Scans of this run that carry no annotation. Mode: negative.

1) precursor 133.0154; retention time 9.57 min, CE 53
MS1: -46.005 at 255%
large (10-100%) at m/z 71.0138 72.9932 115.0052 133.0157.
small (0-10%) at m/z 89.0255.

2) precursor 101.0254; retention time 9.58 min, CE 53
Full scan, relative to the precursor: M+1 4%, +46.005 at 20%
large (10-100%) at m/z 55.0187 73.0298.

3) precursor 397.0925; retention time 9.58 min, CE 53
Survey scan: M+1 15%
large (10-100%) at m/z 217.0302.
small (0-10%) at m/z 68.9498 74.5046 93.2468 95.8230 97.4947 99.7473 142.4430 189.4421 244.5981 365.2848.

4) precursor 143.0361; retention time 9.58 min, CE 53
large (10-100%) at m/z 59.0134 64.9725 71.0142 85.0302 91.9762 143.0363.

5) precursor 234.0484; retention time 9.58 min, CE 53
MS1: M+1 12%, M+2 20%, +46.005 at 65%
large (10-100%) at m/z 105.9962 107.8797 123.8646 128.9975 230.9734.

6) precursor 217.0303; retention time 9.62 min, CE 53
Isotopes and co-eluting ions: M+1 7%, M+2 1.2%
large (10-100%) at m/z 51.4101 60.3279 61.8261 71.4835 74.2799 76.4608 173.5501 191.0198 217.0311.

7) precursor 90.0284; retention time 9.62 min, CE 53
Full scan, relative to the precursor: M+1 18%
large (10-100%) at m/z 90.0286.
small (0-10%) at m/z 59.2833 64.5102.

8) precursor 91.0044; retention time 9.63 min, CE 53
large (10-100%) at m/z 57.4251 59.4417 60.6449 62.3444 64.5852 69.0203 69.3296 75.2133 75.7563 87.0973 88.1594.

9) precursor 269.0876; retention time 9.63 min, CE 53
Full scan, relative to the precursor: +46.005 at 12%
large (10-100%) at m/z 52.0302 89.0251 91.9736 98.0563 126.9887 158.1075 221.0102.

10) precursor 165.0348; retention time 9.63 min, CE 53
large (10-100%) at m/z 79.9577 80.9655 106.9823 165.0350.
small (0-10%) at m/z 62.5182 76.6120 79.5344 94.9819 101.0731 124.0087 126.6633 127.2691 151.3241 153.0313.

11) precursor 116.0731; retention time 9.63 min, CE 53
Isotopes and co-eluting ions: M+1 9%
large (10-100%) at m/z 116.0731.
small (0-10%) at m/z 58.8990 86.0900 91.0979 91.9754.

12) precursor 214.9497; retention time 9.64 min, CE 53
large (10-100%) at m/z 51.7141 53.8815 56.5884 57.6339 70.9028 73.5243 78.7615 92.2195 98.1934.

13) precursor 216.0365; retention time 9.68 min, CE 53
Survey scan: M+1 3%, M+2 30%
large (10-100%) at m/z 68.6994 69.3189 73.8877 203.7531 216.0365.

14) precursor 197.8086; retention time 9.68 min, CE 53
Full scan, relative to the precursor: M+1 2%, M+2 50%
large (10-100%) at m/z 160.8433 162.8403 197.8087.
small (0-10%) at m/z 72.9431.

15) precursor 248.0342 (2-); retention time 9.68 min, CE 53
large (10-100%) at m/z 79.9577 93.0354 109.0266 119.0516 121.0309 127.7382 160.0191 241.0882 321.0439 423.0720.
small (0-10%) at m/z 59.0138 131.6958 216.7441 397.0904.

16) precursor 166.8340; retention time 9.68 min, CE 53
large (10-100%) at m/z 59.0121 81.9536 82.9131 166.8346.

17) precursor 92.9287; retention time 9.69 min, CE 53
large (10-100%) at m/z 66.1876 92.9290.

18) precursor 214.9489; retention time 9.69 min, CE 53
large (10-100%) at m/z 74.8976 91.9745 143.1638.

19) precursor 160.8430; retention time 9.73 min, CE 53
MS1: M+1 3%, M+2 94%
large (10-100%) at m/z 160.8433.
small (0-10%) at m/z 59.0137 71.0138 73.0296 85.0300.

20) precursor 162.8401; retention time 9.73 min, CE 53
large (10-100%) at m/z 162.8403.

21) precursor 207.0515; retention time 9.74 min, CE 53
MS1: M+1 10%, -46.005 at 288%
large (10-100%) at m/z 57.0636 64.5858 74.1155 100.7517 125.5129 195.5273 199.2506 199.2697.

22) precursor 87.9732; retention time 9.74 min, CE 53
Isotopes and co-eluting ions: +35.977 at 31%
large (10-100%) at m/z 52.3647 57.2632 57.2660 59.6530 60.9657 74.6995.

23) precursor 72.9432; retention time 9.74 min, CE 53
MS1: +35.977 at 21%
large (10-100%) at m/z 64.2334.

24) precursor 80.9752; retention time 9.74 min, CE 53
large (10-100%) at m/z 71.7649.

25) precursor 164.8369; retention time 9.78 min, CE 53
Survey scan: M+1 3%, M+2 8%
large (10-100%) at m/z 79.9576 164.8372.
small (0-10%) at m/z 62.9497 68.0410.

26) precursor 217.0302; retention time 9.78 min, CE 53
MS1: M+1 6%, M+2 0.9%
large (10-100%) at m/z 60.3430 92.9939 129.3349 168.6434.

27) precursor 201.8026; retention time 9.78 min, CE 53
large (10-100%) at m/z 51.9022 164.8369 166.8341 201.8029.

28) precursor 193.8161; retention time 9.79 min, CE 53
large (10-100%) at m/z 70.9462 87.9732 158.8478 193.8163.
small (0-10%) at m/z 140.9940 174.1572.

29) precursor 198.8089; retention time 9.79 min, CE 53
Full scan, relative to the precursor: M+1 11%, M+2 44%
large (10-100%) at m/z 59.2726 60.7253 65.8907 72.8868 79.0733 160.3144.

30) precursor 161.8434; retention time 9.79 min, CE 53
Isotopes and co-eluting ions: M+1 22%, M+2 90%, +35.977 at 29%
large (10-100%) at m/z 73.9088 110.8658 145.0303 161.8436.

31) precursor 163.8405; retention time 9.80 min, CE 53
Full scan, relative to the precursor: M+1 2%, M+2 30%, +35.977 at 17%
large (10-100%) at m/z 59.5200 61.3039 68.6599 73.6315 92.0513 135.0280 163.8407.

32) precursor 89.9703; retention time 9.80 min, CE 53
large (10-100%) at m/z 50.0823 65.1063 77.8004.

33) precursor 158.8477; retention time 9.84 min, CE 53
large (10-100%) at m/z 91.9747 97.9441 122.9251 158.8476.

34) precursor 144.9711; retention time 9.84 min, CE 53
large (10-100%) at m/z 64.0549 72.9432 74.9400 91.9738.

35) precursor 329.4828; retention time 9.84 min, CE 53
large (10-100%) at m/z 70.9462 72.9433 87.9731 91.9730.

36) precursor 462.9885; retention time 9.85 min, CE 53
large (10-100%) at m/z 50.0462 70.9462 91.9753 98.9993 117.8687 240.1041 388.2269 455.4322.

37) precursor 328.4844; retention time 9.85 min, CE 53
large (10-100%) at m/z 50.4841 55.6025 65.4405 70.9461 91.9739 97.8299 174.3146 246.6255.

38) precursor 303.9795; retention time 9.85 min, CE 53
large (10-100%) at m/z 65.1915 67.7989 72.9433 86.3764 91.9724 97.6907 151.6636 186.2364 270.6397.

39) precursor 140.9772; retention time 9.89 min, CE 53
large (10-100%) at m/z 54.2211 57.6471 70.9462 73.0974 112.0795.
small (0-10%) at m/z 50.8909.

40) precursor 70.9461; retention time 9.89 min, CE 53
large (10-100%) at m/z 61.7369 67.5441 70.9461.

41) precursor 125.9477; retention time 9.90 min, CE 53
large (10-100%) at m/z 50.7131 64.5552 65.9216 70.9055 72.9433 75.3014.

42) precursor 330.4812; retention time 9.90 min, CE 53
large (10-100%) at m/z 54.0949 61.8672 72.9432 263.2124 270.4366.

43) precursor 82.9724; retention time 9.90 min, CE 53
large (10-100%) at m/z 58.0315 63.1284.

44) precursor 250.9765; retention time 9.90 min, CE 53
large (10-100%) at m/z 51.6629 58.4270 64.2412 67.7615 72.9433 75.6021 91.9724 106.5926 119.1393 126.4301.

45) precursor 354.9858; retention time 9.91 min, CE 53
large (10-100%) at m/z 50.0500 70.9462 72.0742 73.0824 87.0257 91.9747 121.0853 190.8828 193.1170.

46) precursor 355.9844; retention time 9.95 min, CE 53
large (10-100%) at m/z 70.9460 80.0366 91.9747 151.0665.

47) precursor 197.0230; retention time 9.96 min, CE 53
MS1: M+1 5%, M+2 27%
large (10-100%) at m/z 82.9409 84.9462 121.1334 136.0514.

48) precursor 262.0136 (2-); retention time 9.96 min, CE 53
large (10-100%) at m/z 59.0137 63.8461 63.9986 79.9579 84.9522 91.9732 105.5358 107.4663 117.0367 161.7535 162.1549 269.0450 309.0897 349.0042.

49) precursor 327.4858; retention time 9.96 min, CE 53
large (10-100%) at m/z 70.9462 85.0519 89.9950 91.9753 101.0773 309.1306 316.7888.

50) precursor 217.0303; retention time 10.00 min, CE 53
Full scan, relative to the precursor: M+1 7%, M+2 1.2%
large (10-100%) at m/z 52.4595 55.5071 61.6793 73.1159 76.2169 100.3906 144.2713 203.2559 217.0296.

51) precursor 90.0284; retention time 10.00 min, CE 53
large (10-100%) at m/z 90.0285.
small (0-10%) at m/z 57.3291 70.7041 72.9433 76.1078 81.5621 83.1392.

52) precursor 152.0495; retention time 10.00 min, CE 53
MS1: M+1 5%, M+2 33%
large (10-100%) at m/z 52.9492 55.9153 80.9656 118.8583.

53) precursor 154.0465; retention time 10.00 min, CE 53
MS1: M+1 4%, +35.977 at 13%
large (10-100%) at m/z 62.4705 64.4722 68.5634 109.2755 112.3094.

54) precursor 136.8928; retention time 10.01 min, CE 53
large (10-100%) at m/z 65.9440 91.9763 93.0355 99.9268 120.0635 127.9795 136.8928.

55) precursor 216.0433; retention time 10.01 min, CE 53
large (10-100%) at m/z 55.8242 62.3865 62.8914 63.7319 64.8809 66.2559 79.7931 100.9092 124.2526.

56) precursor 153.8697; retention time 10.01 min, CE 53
large (10-100%) at m/z 53.3844 62.7212 68.3627 69.5882 79.5176 93.4734 97.5815 140.2790 153.8703.

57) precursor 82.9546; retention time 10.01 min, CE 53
large (10-100%) at m/z 66.9592 82.9545.
small (0-10%) at m/z 53.5934 55.9163 59.6300 65.3587 72.6436.

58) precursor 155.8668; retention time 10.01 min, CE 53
large (10-100%) at m/z 85.0337 88.0550 144.9444 155.8673.

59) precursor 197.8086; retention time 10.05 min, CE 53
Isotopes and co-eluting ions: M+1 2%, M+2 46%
large (10-100%) at m/z 160.8432 162.8402 197.8088.
small (0-10%) at m/z 72.9432 74.9407.

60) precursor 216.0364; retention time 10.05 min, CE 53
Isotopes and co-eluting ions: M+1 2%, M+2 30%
large (10-100%) at m/z 52.9913 55.3200 117.6948 120.8098 135.5215 135.8091 180.0681 216.0375.

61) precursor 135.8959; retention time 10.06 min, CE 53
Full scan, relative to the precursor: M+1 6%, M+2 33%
large (10-100%) at m/z 89.2982 100.9271 135.8957.

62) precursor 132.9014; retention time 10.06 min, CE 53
large (10-100%) at m/z 71.0139 115.0050 132.9016.

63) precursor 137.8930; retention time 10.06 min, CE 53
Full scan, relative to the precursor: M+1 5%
large (10-100%) at m/z 108.7218 121.6846 124.9303.

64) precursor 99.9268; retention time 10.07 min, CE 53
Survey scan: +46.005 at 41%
large (10-100%) at m/z 52.6441 65.8664 66.2647 66.6355 66.7744 78.3591 86.8697 87.5859 99.9273.

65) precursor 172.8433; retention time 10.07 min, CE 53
large (10-100%) at m/z 54.0202 114.0529 120.9001 150.1918.

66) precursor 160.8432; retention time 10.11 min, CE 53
large (10-100%) at m/z 160.8433.
small (0-10%) at m/z 50.0118 56.9218 59.0136 71.0138 73.0297 85.0303 91.9739.

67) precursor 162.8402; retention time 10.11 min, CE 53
large (10-100%) at m/z 162.8402.

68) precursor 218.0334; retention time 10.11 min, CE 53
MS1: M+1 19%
large (10-100%) at m/z 51.7570 56.3942 58.9749 64.7614 69.4326 80.0458 81.5223 183.6161 210.2283.

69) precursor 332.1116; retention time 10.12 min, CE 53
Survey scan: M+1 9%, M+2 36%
large (10-100%) at m/z 77.0252 91.9736 91.9783 215.0332 224.2489.

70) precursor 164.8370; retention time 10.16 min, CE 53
large (10-100%) at m/z 164.8371.
small (0-10%) at m/z 71.0190 77.0409 129.8820.

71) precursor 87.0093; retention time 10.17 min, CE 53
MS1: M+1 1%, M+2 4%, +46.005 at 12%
large (10-100%) at m/z 72.9932 87.0093.
small (0-10%) at m/z 52.0410 59.0136 66.8959.

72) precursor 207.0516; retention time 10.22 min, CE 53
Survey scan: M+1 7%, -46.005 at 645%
large (10-100%) at m/z 54.6190 62.2233 77.6472 101.0566 115.4293 172.9218 185.6543 194.9482 202.3150.

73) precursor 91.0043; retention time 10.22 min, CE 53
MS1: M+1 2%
large (10-100%) at m/z 54.0759 54.0830 55.5117.

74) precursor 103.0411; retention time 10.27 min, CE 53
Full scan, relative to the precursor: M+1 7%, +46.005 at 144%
large (10-100%) at m/z 57.0344 59.0137 73.0296 92.0196 103.0413.

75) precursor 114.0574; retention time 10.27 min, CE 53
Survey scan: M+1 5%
large (10-100%) at m/z 114.0575.
small (0-10%) at m/z 71.9223 86.0337 101.0672.

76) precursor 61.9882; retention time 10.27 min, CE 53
large (10-100%) at m/z 61.9883.

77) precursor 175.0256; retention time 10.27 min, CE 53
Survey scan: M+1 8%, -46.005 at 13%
large (10-100%) at m/z 51.3422 62.1744 87.0094 104.6672 140.7543.

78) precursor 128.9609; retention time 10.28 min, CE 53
large (10-100%) at m/z 65.6883 73.1097 84.9438 102.3907.

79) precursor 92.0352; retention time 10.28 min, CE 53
large (10-100%) at m/z 51.2736 57.8084 92.0354.

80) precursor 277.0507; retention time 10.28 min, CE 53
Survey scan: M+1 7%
large (10-100%) at m/z 59.0138 66.9669 91.9753 238.0983.

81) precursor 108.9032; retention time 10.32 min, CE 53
large (10-100%) at m/z 51.7389 51.7851 63.7106 98.8550 108.9032.

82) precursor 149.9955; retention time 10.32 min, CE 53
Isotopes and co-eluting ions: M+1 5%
large (10-100%) at m/z 55.4914 57.8419 57.9185 104.7769 106.0060 114.6887 149.9955.

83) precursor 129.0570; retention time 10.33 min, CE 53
large (10-100%) at m/z 58.5108 84.9436 91.9744 109.8723.

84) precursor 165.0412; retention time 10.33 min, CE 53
large (10-100%) at m/z 71.1214 75.0090 128.8077 135.9835 158.6397.

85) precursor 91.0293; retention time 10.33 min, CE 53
large (10-100%) at m/z 52.3557 60.7762 88.7161 91.0294.

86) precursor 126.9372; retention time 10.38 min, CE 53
large (10-100%) at m/z 58.0838 61.5683 82.9465 108.9020.

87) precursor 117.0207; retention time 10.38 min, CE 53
large (10-100%) at m/z 59.9346 71.0502 73.0297 99.9269.

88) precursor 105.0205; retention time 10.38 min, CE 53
large (10-100%) at m/z 59.0137 72.9933 75.0091 94.1140 103.0053 105.0206.

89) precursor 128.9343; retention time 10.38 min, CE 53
large (10-100%) at m/z 52.9100 83.9876 84.9438.

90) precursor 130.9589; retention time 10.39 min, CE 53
large (10-100%) at m/z 85.0300 85.0664 127.9193.

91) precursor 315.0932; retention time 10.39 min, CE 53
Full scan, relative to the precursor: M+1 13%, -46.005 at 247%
large (10-100%) at m/z 59.9025 61.9384 67.0641 75.0089 127.1328 135.0315 179.9386 280.8813.

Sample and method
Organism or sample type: Rattus norvegicus
MS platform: Thermo Q Exactive Orbitrap
Sample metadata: health: control (group housed); material: serum; treatment: vehicle (saline); time: 3 weeks treatment; group: Control; chromatography: HILIC; SeQuant ZIC-HILIC (150 x 2.1mm,5um)
Data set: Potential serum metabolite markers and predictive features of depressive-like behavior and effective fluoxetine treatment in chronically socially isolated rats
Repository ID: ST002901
